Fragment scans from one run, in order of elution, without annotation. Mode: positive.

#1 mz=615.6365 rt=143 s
40-100%:
247.1108
10-40%:
240.1352 248.1140 369.1759
0-10%:
209.0907 222.1228 241.1348 351.1651 370.1806 466.2302

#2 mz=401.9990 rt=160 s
40-100%:
244.1296 281.1970 299.2078
10-40%:
181.1344 227.1029 233.1288 245.1324 261.1238 282.1818 396.2594

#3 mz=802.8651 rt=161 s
40-100%:
244.1297 504.2440
10-40%:
245.1320 407.1908 505.2480 559.3237
0-10%:
261.1233 299.2075 531.3270 560.3243

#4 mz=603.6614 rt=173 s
40-100%:
244.1297
10-40%:
197.1287 245.1327 407.1917
0-10%:
233.1284 261.1245 342.1780 360.1912 504.2422 505.2471

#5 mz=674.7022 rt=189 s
40-100%:
244.1299
10-40%:
233.1288 245.1328 504.2438
0-10%:
261.1242 268.1655 407.1909 505.2458

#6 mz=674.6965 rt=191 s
40-100%:
244.1294
10-40%:
233.1292 245.1330 268.1663 504.2431 505.2480
0-10%:
261.1231 407.1941

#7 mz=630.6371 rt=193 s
40-100%:
244.1301
10-40%:
245.1321 391.1974
0-10%:
227.1026 240.1348 369.1915 387.2030 484.2540

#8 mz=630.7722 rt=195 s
40-100%:
244.1297
10-40%:
245.1316 391.1963
0-10%:
229.1554 255.1097 272.1368 369.1932 387.2017 484.2538 518.2377

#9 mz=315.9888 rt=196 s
40-100%:
272.1358
10-40%:
183.1238 200.1509 213.0879 227.1135 255.1087 273.1388
0-10%:
195.0764 298.1518

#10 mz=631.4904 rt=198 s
40-100%:
229.1545 244.1294 518.2399 614.2921
10-40%:
227.1161 230.1568 255.1076 272.1343 391.1969 615.2918

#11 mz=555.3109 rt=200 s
40-100%:
245.1138
10-40%:
244.1292 246.1159 283.1440
0-10%:
197.1276 311.1370

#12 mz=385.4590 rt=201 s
40-100%:
215.1397
10-40%:
216.1434 272.1608
0-10%:
155.0822 226.1547 254.1492 255.1338 273.1637

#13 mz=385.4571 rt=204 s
40-100%:
215.1394 272.1606
10-40%:
255.1348
0-10%:
155.0830 209.1289 216.1429 226.1550 254.1507 273.1635

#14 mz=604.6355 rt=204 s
40-100%:
227.1032 233.1284 261.1234 326.1711 489.2333
10-40%:
197.1286 245.1140 360.1912 441.2335 490.2356

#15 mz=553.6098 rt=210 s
40-100%:
244.1298
10-40%:
211.1443 245.1326
0-10%:
183.1492 227.1023 310.2123 343.1968

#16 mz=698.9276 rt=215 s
40-100%:
217.1187 312.1922 318.1660 528.3015
10-40%:
211.1443 268.1656 294.1810 313.1948 383.2287 482.2952

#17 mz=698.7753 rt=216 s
40-100%:
217.1187 312.1919 318.1653 528.3016
10-40%:
183.1491 211.1438 268.1663 294.1814 482.2966 529.3046

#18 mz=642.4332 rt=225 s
40-100%:
226.1189 355.1603 472.2400
10-40%:
314.1696 357.1772 455.2136 473.2408
0-10%:
227.1222 338.1336 358.1582

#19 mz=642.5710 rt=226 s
40-100%:
226.1181 472.2386
10-40%:
227.1227 355.1599 357.1777 358.1584 375.1863 455.2135 473.2419
0-10%:
525.2628

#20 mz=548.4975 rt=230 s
40-100%:
286.1757
10-40%:
183.1498 211.1457 235.1442
0-10%:
261.1250 263.1396 287.1769 314.2153

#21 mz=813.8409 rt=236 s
40-100%:
312.1917 318.1655 528.3019 597.3230
10-40%:
211.1447 217.1187 294.1808 496.2749 529.3043 598.3257

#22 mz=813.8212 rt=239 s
40-100%:
312.1919 528.3010 597.3218
10-40%:
217.1190 286.1384 294.1811 318.1664 383.1913 529.3057 598.3276

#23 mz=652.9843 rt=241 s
40-100%:
244.1308
10-40%:
245.1330 310.2133 440.2506
0-10%:
197.1292 213.1606 409.2805

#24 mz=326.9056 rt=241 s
40-100%:
244.1294
10-40%:
169.1339 185.1651 213.1599 227.1027 245.1323
0-10%:
147.0778 197.1287 211.1449 282.2166

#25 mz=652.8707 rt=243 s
40-100%:
244.1302
10-40%:
245.1329 310.2130 440.2498
0-10%:
197.1290 213.1599 409.2800

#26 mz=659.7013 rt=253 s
40-100%:
245.1140
10-40%:
217.1341 246.1165 268.1656 489.2339
0-10%:
387.2385 392.1805 490.2365

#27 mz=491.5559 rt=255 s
40-100%:
229.1555
10-40%:
230.1582 235.1446

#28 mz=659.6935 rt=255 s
40-100%:
245.1140
10-40%:
217.1341 246.1169 268.1660 489.2331
0-10%:
387.2380 392.1813 490.2354 560.2709

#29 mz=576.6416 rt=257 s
40-100%:
211.1447 223.1555 251.1506 326.2075
10-40%:
183.1498 224.1585 229.1549 252.1529 327.2101 461.2870

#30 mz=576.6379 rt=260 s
40-100%:
211.1445 223.1557 251.1505 326.2069
10-40%:
183.1490 224.1602 252.1533 327.2099 461.2870
0-10%:
229.1552

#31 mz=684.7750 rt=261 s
40-100%:
230.1145 243.1349 356.2181
10-40%:
231.1170 244.1373 329.1816 357.2204 455.2855
0-10%:
215.1395 427.2904

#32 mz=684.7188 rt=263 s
40-100%:
230.1138 243.1344 356.2179
10-40%:
215.1402 231.1171 329.1823 357.2193 455.2854
0-10%:
244.1380 427.2908

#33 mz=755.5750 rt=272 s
40-100%:
212.1034 229.1553 440.2494
10-40%:
230.1587 316.1499 343.1981 413.2016 423.2230 441.2528 527.2433

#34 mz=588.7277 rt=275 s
40-100%:
211.1441 263.1501
10-40%:
183.1492 212.1480 235.1568 264.1554 326.2075 327.2098 473.2852 474.2841

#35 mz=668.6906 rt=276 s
40-100%:
212.1037 229.1554 440.2499
10-40%:
230.1593 326.1714 343.1966 441.2531
0-10%:
201.1235 229.1189 423.2239

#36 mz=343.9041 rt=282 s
40-100%:
214.1308
10-40%:
169.1090 186.1357 197.1039 215.1333 217.1342 229.1561 274.1540 310.1972 311.1821

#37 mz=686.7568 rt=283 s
40-100%:
229.1553 573.3127 669.3711 670.3729
10-40%:
413.2293 430.2551 441.2242 458.2481 556.2858 574.3154

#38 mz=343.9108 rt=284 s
40-100%:
214.1308
10-40%:
186.1356 197.1033 217.1340 229.1548 310.1984 311.1827
0-10%:
169.1077 215.1346 274.1565

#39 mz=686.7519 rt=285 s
40-100%:
229.1551 573.3124 574.3178 669.3697 670.3712
10-40%:
230.1120 413.2312 428.2141 556.2871 671.3715

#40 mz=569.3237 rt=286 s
40-100%:
230.1148
10-40%:
226.1198 339.2028 468.2452
0-10%:
213.0875 231.1174 340.2052 440.2496 469.2475

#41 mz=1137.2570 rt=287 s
40-100%:
680.3981 907.5604 908.5673 909.5037
10-40%:
468.2396 581.3252 681.4021 682.4235 808.4949 809.4957

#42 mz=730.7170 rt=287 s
40-100%:
244.1662
10-40%:
217.1338 226.1555 340.1327 488.2852
0-10%:
245.1293 245.1689 341.1336 391.2327 459.2048

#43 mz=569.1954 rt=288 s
40-100%:
230.1140
10-40%:
226.1190 231.1172 339.2027 468.2441
0-10%:
198.1249 213.0881 243.1347 469.2471 553.3329

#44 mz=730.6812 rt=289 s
40-100%:
244.1657
10-40%:
217.1332 226.1570 245.1278 245.1699 340.1320 488.2859
0-10%:
341.1347 459.2090 728.4011

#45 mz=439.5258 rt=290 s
40-100%:
183.1503 211.1448
10-40%:
212.1483 229.1549 324.2277 326.2072
0-10%:
184.1527 325.2346

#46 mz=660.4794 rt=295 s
40-100%:
344.1814
10-40%:
169.0981 227.1030 245.1283 298.1556 316.1654 341.1824 345.1853 491.2488
0-10%:
229.1183

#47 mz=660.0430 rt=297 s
40-100%:
344.1811
10-40%:
227.1030 316.1653 341.1805 345.1843 491.2483
0-10%:
199.1089 244.1298 245.1285 247.1284

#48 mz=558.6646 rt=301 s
40-100%:
263.1393 360.1913
10-40%:
361.1938
0-10%:
264.1425

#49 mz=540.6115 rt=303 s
40-100%:
200.1398 215.1393
10-40%:
216.1432 228.1355 308.1963 391.2331 409.2437 537.3021
0-10%:
183.1503 316.1869

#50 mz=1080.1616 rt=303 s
40-100%:
852.4808 853.4843
10-40%:
308.1979 325.1845 409.2433 638.3499 854.4842 865.4756 866.4830
0-10%:
636.3707

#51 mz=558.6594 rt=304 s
40-100%:
263.1389 360.1913
10-40%:
264.1420 361.1932

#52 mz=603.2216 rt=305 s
40-100%:
217.1347 226.1560 227.1037 376.1680
10-40%:
197.1288 229.1022 245.1291 326.1695 389.2164 441.2344

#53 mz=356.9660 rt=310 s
40-100%:
229.1553 240.1445
10-40%:
181.0974 183.1259 212.1503 223.1200 241.1474 300.1721 320.1693 337.1989

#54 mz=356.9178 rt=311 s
40-100%:
240.1458
10-40%:
181.0982 183.1255 212.1502 217.1344 223.1187 229.1558 300.1713 320.1721 337.1970

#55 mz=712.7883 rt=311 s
40-100%:
223.1199 229.1535 320.1716 439.2447 599.3273 695.3829
10-40%:
183.1249 292.1743 456.2649 467.2388

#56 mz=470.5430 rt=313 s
40-100%:
229.1549
10-40%:
254.1490 382.2575 393.2255 410.2495 467.2708
0-10%:
230.1582 342.2043 342.7071 439.2774

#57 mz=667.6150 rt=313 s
40-100%:
217.1340 227.1040 233.0963 245.1288
10-40%:
185.0925 226.1557 261.0919 326.1708 389.2162 633.3422

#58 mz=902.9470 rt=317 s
40-100%:
229.1549 440.2501
10-40%:
212.1035 350.1342 435.2277 441.2540 447.1838 560.2762 657.2794 674.3120

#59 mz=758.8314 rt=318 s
40-100%:
344.1824
10-40%:
217.1343 227.1032 245.1288 268.1655 345.1849 588.3026 589.3049
0-10%:
415.2342 491.2488

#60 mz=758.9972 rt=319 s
40-100%:
344.1829
10-40%:
227.1036 268.1663 345.1854 588.3036 589.3057
0-10%:
217.1346 245.1293 415.2332 491.2495

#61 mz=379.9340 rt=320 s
40-100%:
217.1338 227.1035 245.1287
10-40%:
199.1078 218.1375 229.1186 268.1658 273.1599 298.1560 344.1812

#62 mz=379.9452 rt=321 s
40-100%:
217.1339 245.1284 268.1653
10-40%:
199.1081 218.1373 227.1037 229.1187 316.1640 326.1679 344.1820

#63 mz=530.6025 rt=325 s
40-100%:
229.1552
10-40%:
230.1574 284.1389
0-10%:
155.0828 217.1335 274.1555 302.1493 376.2224

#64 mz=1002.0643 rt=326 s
40-100%:
365.2173 594.3209 772.3998
10-40%:
230.1148 337.2242 595.3247 741.3893 744.4039 773.4014 838.4437

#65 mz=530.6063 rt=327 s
40-100%:
229.1549
10-40%:
230.1598 284.1403 302.1492
0-10%:
155.0821 245.1277 274.1556 376.2191

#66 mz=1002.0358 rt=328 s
40-100%:
594.3230 595.3245 772.4017
10-40%:
230.1171 337.2242 365.2185 505.2471 512.2879 741.3911 742.4020

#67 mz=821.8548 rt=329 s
40-100%:
215.1397 272.1607 437.2026 550.2861
10-40%:
338.1349 385.2442 409.2074 438.2054 581.3648 607.3080

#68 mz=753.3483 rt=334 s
40-100%:
215.1395 340.1614 453.2445
10-40%:
216.1432 226.1189 316.1854 537.3018 635.3490 638.3491 653.3622

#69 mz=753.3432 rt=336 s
40-100%:
215.1396 340.1616 453.2448
10-40%:
216.1430 226.1187 316.1870 425.2503 537.3018 638.3502 653.3608

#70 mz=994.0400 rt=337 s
40-100%:
261.1246 358.1354 376.1862 505.2023 618.2858
10-40%:
377.1888 488.1746 489.2697 506.2056 619.2885

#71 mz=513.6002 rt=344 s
40-100%:
245.1138 342.1810
10-40%:
217.1346 246.1169 343.1845 358.2113 427.2690 455.2641 456.2666 472.2904

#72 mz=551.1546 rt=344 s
40-100%:
230.1142 337.2234
10-40%:
213.0874 217.1342 235.1448 245.1288 252.1348 263.1388 365.2169 399.2011

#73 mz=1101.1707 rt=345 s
40-100%:
594.3247
10-40%:
365.2180 595.3265 609.3376 838.4454 839.4481 871.4700
0-10%:
230.1141 337.2234 872.4734

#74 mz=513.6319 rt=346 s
40-100%:
245.1142 342.1809
10-40%:
217.1344 246.1168 358.2124 427.2697 455.2643 456.2675 472.2906
0-10%:
195.1137

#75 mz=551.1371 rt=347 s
40-100%:
230.1143 337.2232
10-40%:
213.0874 217.1349 235.1449 245.1293 252.1350 263.1394 365.2177 399.2010

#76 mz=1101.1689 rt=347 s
40-100%:
594.3242 838.4459
10-40%:
337.2231 365.2181 595.3268 609.3376 839.4469 871.4711
0-10%:
230.1147 872.4728

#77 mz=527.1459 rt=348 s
40-100%:
229.1553
10-40%:
230.1584 393.2236 410.2525
0-10%:
254.1515 313.6921 336.2022 353.2290 376.2152 523.3343

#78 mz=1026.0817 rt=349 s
40-100%:
827.4279 828.4314
10-40%:
342.1816 455.2654 583.3236 584.3232 781.4570 782.4641 829.4323
0-10%:
654.4030

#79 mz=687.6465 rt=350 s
40-100%:
229.1552
10-40%:
212.1042 217.0826 288.1190 309.1452 440.2496 534.2183 685.3659
0-10%:
230.1577 535.2217

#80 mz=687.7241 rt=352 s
40-100%:
229.1555
10-40%:
212.1037 217.0821 230.1586 288.1195 309.1452 440.2497 534.2186
0-10%:
535.2213 647.3018

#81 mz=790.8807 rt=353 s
40-100%:
383.2280
10-40%:
229.1554 261.1233 286.1763 384.2310 530.2960
0-10%:
233.1275 245.1286 408.1885 627.3477

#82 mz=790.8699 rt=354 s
40-100%:
229.1557 383.2289
10-40%:
233.1285 261.1240 286.1768 384.2320 408.1918 530.2954
0-10%:
531.2968 627.3472

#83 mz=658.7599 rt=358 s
40-100%:
217.1346 226.1559 227.1033 340.1311
10-40%:
245.1293 326.1701 371.2071 389.2176 441.2325 487.2005

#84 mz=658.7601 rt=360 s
40-100%:
226.1557 227.1030 340.1322
10-40%:
217.1342 228.1054 245.1283 326.1704 389.2183 487.2007 585.3380

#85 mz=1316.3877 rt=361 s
40-100%:
226.1530 875.4108 876.4171 1200.5845 1201.5812
10-40%:
389.2194 470.2715 829.4510 877.4142 1073.5725

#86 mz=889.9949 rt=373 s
40-100%:
383.2295
10-40%:
229.1552 245.1288 384.2313 627.3495 628.3514
0-10%:
263.1393 286.1759 360.1913 399.2021

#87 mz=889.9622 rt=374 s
40-100%:
383.2297
10-40%:
229.1557 286.1767 384.2320 627.3502 628.3526
0-10%:
217.1345 245.1289 263.1396 360.1917

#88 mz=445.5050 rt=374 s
40-100%:
217.1342 229.1551 235.1447 245.1293 383.2288
10-40%:
218.1371 230.1573 263.1398 286.1761 399.2015

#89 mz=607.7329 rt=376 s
40-100%:
230.1139
10-40%:
213.0883 213.1600 231.1170 245.1299 337.2225 338.2250 365.2197
0-10%:
261.1232 594.3232

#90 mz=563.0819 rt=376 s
40-100%:
227.1035 245.1293 342.1818 344.1821 455.2649 472.2913
10-40%:
199.1082 217.1342 229.1190 427.2705

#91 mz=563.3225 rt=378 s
40-100%:
227.1036 245.1291 342.1818 344.1823 455.2653 472.2916
10-40%:
229.1190 358.2126 427.2700 555.3288

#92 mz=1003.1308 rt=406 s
40-100%:
383.2285
10-40%:
229.1554 245.1284 384.2297 399.2018 408.1916 592.3463 627.3508 628.3544 790.4136

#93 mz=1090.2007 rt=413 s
40-100%:
383.2294 627.3478
10-40%:
300.1898 384.2323 399.2009 463.2556 628.3527 707.3727 790.4116 861.4553

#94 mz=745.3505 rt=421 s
40-100%:
229.1553 338.1347 409.2082 437.2023
10-40%:
197.1291 410.2110 438.2054 550.2852 624.8768 686.3969

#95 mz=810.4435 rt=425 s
40-100%:
360.1916
10-40%:
263.1398 361.1952 638.3508
0-10%:
200.1416 264.1428 308.1979 467.2741 521.7386 537.2979

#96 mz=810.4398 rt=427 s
40-100%:
360.1912
10-40%:
263.1388 361.1935
0-10%:
215.1399 228.1373 308.1979 325.1890 459.2573 610.3557 638.3454

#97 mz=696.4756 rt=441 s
40-100%:
245.1134
10-40%:
200.1393 342.1815 359.2002 427.2683 455.2617 537.2999 583.3200 584.3260 638.3517

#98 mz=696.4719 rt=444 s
40-100%:
245.1128
10-40%:
200.1397 228.1344 246.1177 342.1812 355.1611 455.2643 583.3214 638.3522 639.3546

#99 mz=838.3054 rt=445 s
40-100%:
245.1135 583.3224
10-40%:
246.1180 340.1619 342.1803 453.2439 455.2635 638.3483 653.3610 827.4285

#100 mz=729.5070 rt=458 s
40-100%:
344.1810 583.3224
10-40%:
200.1393 227.1033 228.1337 308.1980 342.1793 455.2656 584.3239 638.3473

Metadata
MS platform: maXis 4G
Study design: Method development for SPL-MS2, a data acquisition approach for LC-MS2 of myxobacterial extracts, compared with standard auto-MS2. Two Sorangium cellulosum strains were grown in several media, and extracts pooled from three biological replicates were measured in technical triplicate, together with medium blanks.
Run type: blank
Dataset: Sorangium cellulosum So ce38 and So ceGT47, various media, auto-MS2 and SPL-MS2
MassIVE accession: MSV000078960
